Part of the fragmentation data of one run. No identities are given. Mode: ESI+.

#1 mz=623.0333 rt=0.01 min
mass	height (%)
145.9940	20.3
292.9253	19.4
349.9603	26.5
351.9591	29.7
415.9564	19.1
457.9851	20.0
477.9893	24.1
540.0073	100.0
558.0203	40.3
623.0291	80.0

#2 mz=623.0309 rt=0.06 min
mass	height (%)
271.9655	25.0
292.9182	35.8
393.9730	34.4
413.9762	28.1
455.9891	24.7
475.9882	27.5
477.9870	47.8
540.0073	100.0
558.0192	31.1
623.0309	79.7

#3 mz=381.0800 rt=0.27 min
mass	height (%)
118.0858	11.1
142.9465	16.5
164.9282	100.0
196.8772	29.5
202.8835	10.6
212.8494	24.2
220.8891	9.5
236.8683	9.5
288.8617	9.4
304.8333	9.3

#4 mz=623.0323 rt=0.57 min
mass	height (%)
245.9420	10.5
327.9022	10.0
455.9896	18.1
475.9937	13.6
477.9877	26.4
478.9753	10.1
540.0071	43.7
541.0078	13.8
558.0141	29.6
623.0322	100.0

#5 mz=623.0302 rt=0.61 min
mass	height (%)
289.9424	26.2
290.9249	22.2
331.9752	15.6
415.9564	21.6
455.9843	16.3
477.9882	40.0
540.0069	77.2
541.0016	21.6
558.0142	37.2
623.0363	100.0

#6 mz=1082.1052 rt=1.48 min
mass	height (%)
144.0798	100.0
145.0820	9.9
161.1068	41.8
161.1313	7.4
162.1114	18.4
227.0238	8.8
228.9808	7.4
810.8539	8.9
853.9148	7.8
870.6556	7.9

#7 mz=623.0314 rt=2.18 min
mass	height (%)
250.9142	23.0
331.9515	23.7
413.9738	24.7
457.9766	24.2
477.9901	70.6
540.0060	100.0
540.0566	28.6
541.0099	24.0
568.5268	22.2
623.0357	60.4

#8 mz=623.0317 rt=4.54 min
mass	height (%)
125.9927	23.0
130.1317	26.7
277.0704	23.0
331.9387	23.0
331.9677	45.0
393.2608	27.7
477.9843	48.7
540.0057	100.0
558.0115	36.0
623.0302	94.3

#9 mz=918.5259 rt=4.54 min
mass	height (%)
369.1772	35.2
499.2925	59.1
527.2777	100.0
528.2825	48.7
541.3007	37.8
612.3698	68.4
640.3578	39.4
654.3999	39.4
753.4518	62.2
918.5320	54.4

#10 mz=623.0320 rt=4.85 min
mass	height (%)
129.1021	36.7
393.9767	55.1
394.0224	38.5
455.9900	53.2
475.9880	61.9
477.9944	40.8
540.0090	92.2
558.0123	45.4
581.3294	38.5
623.0341	100.0

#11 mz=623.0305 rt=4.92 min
mass	height (%)
145.9988	19.4
267.9322	24.3
393.9730	21.9
456.0064	21.6
477.9913	25.8
540.0028	62.6
545.2982	21.0
558.0144	34.9
620.4124	20.1
623.0323	100.0

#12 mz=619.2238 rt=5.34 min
mass	height (%)
261.2203	20.9
267.9391	24.2
271.2279	43.1
349.0050	100.0
369.0138	20.9
377.3118	20.5
393.9705	23.6
492.8664	29.0
540.0002	25.9
558.0231	23.9

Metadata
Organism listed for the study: Homo sapiens
Instrument: maXis
Preparation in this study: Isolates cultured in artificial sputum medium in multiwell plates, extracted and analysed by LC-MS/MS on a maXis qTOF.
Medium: artificial sputum medium
Material: culture
Study: CF Strains ASM Media
Keywords: Cystic Fibrosis, isolates, pathogen
